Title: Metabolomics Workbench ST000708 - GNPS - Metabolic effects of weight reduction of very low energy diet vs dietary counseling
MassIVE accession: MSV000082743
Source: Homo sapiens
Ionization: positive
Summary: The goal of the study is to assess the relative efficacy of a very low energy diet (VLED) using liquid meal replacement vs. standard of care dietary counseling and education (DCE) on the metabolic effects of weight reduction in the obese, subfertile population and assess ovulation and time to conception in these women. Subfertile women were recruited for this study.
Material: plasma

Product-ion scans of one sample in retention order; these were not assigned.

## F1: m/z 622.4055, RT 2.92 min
86.096 1
104.105 1
184.073 21
205.138 1
340.253 1
341.262 2
502.327 1
525.243 1
559.482 2
562.111 1
562.231 2
562.303 2
562.367 3
562.391 1
622.412 100

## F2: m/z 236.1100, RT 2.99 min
57.035 3
74.930 2
98.976 2
99.051 4
107.055 1
113.058 6
117.061 3
124.093 2
134.075 2
134.984 2
135.074 3
149.074 1
150.169 1
152.048 3
152.055 1
152.079 3
158.013 5
159.064 100
173.098 1
176.023 2
177.059 1
179.104 6
180.101 2
180.112 4
180.141 1
194.091 7
194.122 2
194.152 2
201.104 4
201.137 2
208.176 1
218.165 2
219.077 6
219.098 3
219.141 2
236.113 67

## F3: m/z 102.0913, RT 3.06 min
58.067 2
60.047 100
60.083 5
74.098 1
102.093 63

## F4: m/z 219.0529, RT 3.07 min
54.987 6
54.996 6
55.006 1
71.950 1
98.974 100
113.080 3
133.101 3
157.048 2
158.994 15
159.010 5
159.030 28
161.068 4
202.105 6
202.137 2
203.144 16

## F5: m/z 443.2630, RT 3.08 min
309.209 18
322.202 2
323.226 100
341.234 2
382.022 1
383.247 15
383.272 5
443.268 20

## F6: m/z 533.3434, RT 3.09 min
143.136 1
143.152 1
175.033 2
222.054 2
257.113 1
275.124 10
279.232 6
289.144 1
290.111 3
309.203 2
319.114 13
319.146 1
471.350 5
473.254 1
473.353 2
497.433 2
498.412 4
515.318 1
533.346 100

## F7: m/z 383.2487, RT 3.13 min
323.224 100
341.240 2
383.254 33

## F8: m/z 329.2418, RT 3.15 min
98.984 42
142.088 1
174.989 18
176.990 10
251.000 7
252.994 17
253.013 2
270.130 2
312.336 2
329.242 100

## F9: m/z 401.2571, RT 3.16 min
177.127 2
183.118 9
184.150 2
215.181 7
311.298 3
312.298 100
323.231 59
341.075 9
341.100 23
343.189 3
365.313 9
383.248 16
383.319 19
384.290 16
401.255 38

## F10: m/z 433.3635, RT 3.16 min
84.084 2
183.060 2
304.224 4
367.284 14
373.274 4
373.282 4
415.359 23
433.364 100

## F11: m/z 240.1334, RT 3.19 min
84.082 2
85.042 46
105.044 3
106.034 1
113.072 2
114.025 1
127.086 72
128.047 4
139.087 2
149.020 7
149.040 1
155.041 1
156.046 5
156.074 1
164.074 4
177.058 16
195.116 1
196.149 3
198.084 7
198.108 8
198.122 1
240.135 100

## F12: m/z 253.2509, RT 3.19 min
57.072 10
83.087 11
84.082 38
97.030 12
126.085 9
141.063 15
152.067 16
169.060 11
179.131 17
197.117 6
211.075 24
211.108 12
211.148 18
236.137 26
236.168 100
236.185 32

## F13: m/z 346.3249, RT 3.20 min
71.084 1
82.069 2
83.087 2
85.101 1
95.088 5
98.984 25
109.100 2
110.110 1
123.116 4
138.132 1
174.990 9
175.014 1
176.986 8
180.178 1
185.163 1
199.165 2
212.042 1
236.250 2
250.996 7
252.994 8
253.256 5
254.257 12
254.282 3
271.268 2
272.270 7
302.033 2
328.291 100
328.325 3
329.005 23
329.034 2
329.075 2
329.090 4
329.271 2

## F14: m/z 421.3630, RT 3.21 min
337.168 5
338.189 3
339.193 13
339.213 11
380.225 8
421.368 100

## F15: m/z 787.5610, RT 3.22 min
184.074 3
184.087 1
185.083 1
309.211 21
313.270 1
383.223 3
383.249 7
401.254 11
441.885 1
443.228 1
443.267 74
475.305 2
579.452 1
635.472 1
635.483 2
635.503 3
653.489 8
653.525 2
667.485 1
667.523 2
695.488 3
727.489 3
727.537 34
727.594 1
769.556 2
787.557 100

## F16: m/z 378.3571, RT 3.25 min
57.073 3
71.088 3
84.081 2
85.102 1
89.060 12
105.075 1
127.084 1
133.086 5
149.018 2
151.097 17
184.074 2
195.080 1
256.965 9
257.972 7
258.955 1
277.122 2
293.200 2
295.178 5
295.226 2
325.282 3
336.216 1
343.230 2
343.286 1
360.198 1
361.331 100
361.364 3
378.352 25

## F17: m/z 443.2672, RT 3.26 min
98.975 1
112.991 1
309.211 100
323.227 84
338.963 1
339.014 2
365.215 1
366.238 1
383.002 1
383.038 1
383.249 29
383.282 2
443.269 87

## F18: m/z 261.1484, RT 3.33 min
98.975 100
99.980 59
140.003 27
141.005 36
141.029 12
159.026 9
159.999 8
160.039 41
200.024 21
201.029 32
201.068 21
244.181 12

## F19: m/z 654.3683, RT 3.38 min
165.032 1
297.125 1
353.189 5
525.211 3
581.275 14
637.335 100
654.364 22

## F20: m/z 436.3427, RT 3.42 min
84.085 3
113.134 4
149.020 43
149.030 8
169.905 5
184.071 1
213.938 4
391.284 45
418.379 9
436.345 100

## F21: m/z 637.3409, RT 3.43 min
165.028 1
241.067 1
297.123 2
297.139 1
353.190 8
449.147 1
525.191 2
525.218 2
577.014 1
577.299 2
577.453 2
581.238 2
581.250 1
581.282 13
601.401 1
619.412 1
628.958 3
637.340 100

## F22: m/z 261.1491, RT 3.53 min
54.987 5
54.995 2
96.997 2
98.976 100
99.015 6
99.977 26
100.016 10
100.953 3
118.940 2
140.001 26
140.964 3
141.001 21
141.014 3
141.031 3
141.042 13
157.053 4
158.998 9
159.033 29
159.996 17
160.036 11
163.110 4
200.058 6
200.970 8
201.025 4
201.060 18
201.092 6
219.053 1
219.115 3
220.049 4
220.095 4
243.139 5
244.106 2
244.164 18

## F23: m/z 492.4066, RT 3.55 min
57.069 2
60.084 4
71.088 1
84.084 2
100.110 3
101.115 1
102.128 100
149.023 8
224.082 2
251.043 8
279.170 3
307.106 24
307.155 2
325.213 8
340.976 1
344.018 2
363.173 46
369.016 1
391.283 8
392.213 1
409.258 1
411.107 1
419.231 34
419.267 2
451.210 3
475.295 52
492.404 79

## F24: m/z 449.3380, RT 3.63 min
59.063 57
59.084 3
165.163 1
181.956 4
283.120 6
306.167 3
407.237 1
431.086 4
449.337 100

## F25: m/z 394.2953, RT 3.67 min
72.099 9
122.028 15
149.017 33
149.026 13
149.040 9
150.027 100
151.027 99
151.048 21
168.038 9
195.115 7
223.188 16
240.173 27
335.199 19
377.262 14

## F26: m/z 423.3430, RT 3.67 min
215.010 2
345.308 1
365.325 52
388.299 3
388.362 4
423.345 100

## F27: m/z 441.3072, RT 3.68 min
82.948 2
143.109 1
175.045 24
307.247 12
423.295 14
441.304 100

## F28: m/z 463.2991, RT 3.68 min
104.991 8
107.082 1
137.012 1
329.223 2
329.240 3
341.027 11
342.007 2
342.029 7
381.298 100
403.262 4
403.286 12
403.305 6
428.353 5
430.087 10
430.101 2
445.407 6
446.143 6

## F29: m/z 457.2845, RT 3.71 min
112.989 1
155.045 1
285.176 1
323.225 100
337.227 2
337.252 2
341.221 1
341.241 1
379.250 4
397.266 19
401.236 1
457.282 93

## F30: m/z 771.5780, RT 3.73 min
184.072 10
185.077 1
301.142 2
381.305 3
411.979 2
413.267 100
711.366 2
753.530 43
771.578 13

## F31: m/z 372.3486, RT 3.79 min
70.070 2
81.067 1
84.082 1
88.074 6
106.084 2
112.047 1
123.078 1
123.113 2
129.056 1
130.055 2
181.060 2
205.088 1
211.095 1
247.061 1
311.293 15
311.317 1
323.303 2
355.067 2
355.082 4
355.110 32
355.134 4
355.165 1
355.180 3
355.223 1
355.269 2
355.317 2
355.372 1
356.086 2
372.350 100

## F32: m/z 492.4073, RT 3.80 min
60.082 2
102.128 100
149.027 5
175.109 4
251.039 2
251.047 3
251.055 3
307.112 8
307.126 2
363.172 45
391.275 9
391.291 6
391.316 2
419.210 2
419.237 25
475.211 7
475.297 49

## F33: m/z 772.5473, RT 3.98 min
184.072 23
613.451 1
668.353 1
754.533 100
772.548 83

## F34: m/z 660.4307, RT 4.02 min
184.072 5
219.175 2
234.018 1
260.002 5
278.009 4
289.127 4
308.103 5
316.182 4
319.128 2
328.130 1
346.141 7
362.141 1
390.146 2
391.121 3
426.256 2
515.446 9
542.436 2
596.425 2
599.242 2
600.421 4
600.449 3
604.345 2
604.367 12
612.451 1
629.675 1
642.374 3
642.433 1
642.461 3
660.426 100

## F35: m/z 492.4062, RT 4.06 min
100.110 4
100.120 2
101.115 1
102.128 100
149.022 12
149.039 2
167.033 5
251.045 13
279.165 3
307.109 19
363.173 36
391.281 9
391.300 4
409.250 2
419.233 26
475.294 43
492.403 57

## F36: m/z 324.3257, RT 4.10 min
59.051 2
84.081 1
95.087 1
97.063 1
101.061 1
113.058 1
115.077 2
135.118 1
139.015 3
156.136 1
173.117 1
180.077 2
181.058 4
195.124 1
197.101 1
198.092 1
198.116 1
203.972 1
222.119 1
223.107 11
223.147 2
239.137 1
241.126 2
247.240 1
263.977 1
279.194 1
282.136 3
282.182 5
289.205 3
289.250 1
289.284 1
307.168 4
307.234 1
307.244 1
307.299 1
324.325 100

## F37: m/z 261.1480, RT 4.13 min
55.053 3
71.953 7
81.073 4
82.998 6
96.995 3
98.976 100
99.015 1
99.978 29
140.003 18
140.011 3
140.038 5
140.962 8
140.975 3
141.000 2
141.034 5
141.041 8
144.928 7
157.026 5
158.998 25
159.035 29
159.908 2
159.970 5
159.997 18
160.036 36
176.082 2
200.934 2
201.026 8
201.067 17
201.086 6
201.093 10
219.049 2
219.129 2
220.100 4
243.137 4
243.233 6
244.196 6

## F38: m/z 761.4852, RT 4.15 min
179.104 2
184.070 4
203.140 2
219.172 92
688.399 4
701.402 2
743.541 6
743.575 2
744.460 11
761.481 100

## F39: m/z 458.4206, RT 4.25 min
88.111 60
173.048 23
184.072 19
185.076 14
285.162 25
286.172 6
324.233 32
398.280 25
398.303 88
423.336 58
441.268 7
441.372 22
441.411 22
458.418 100

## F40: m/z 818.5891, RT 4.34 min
184.072 11
635.464 5
718.498 1
759.458 7
800.581 15
818.585 100
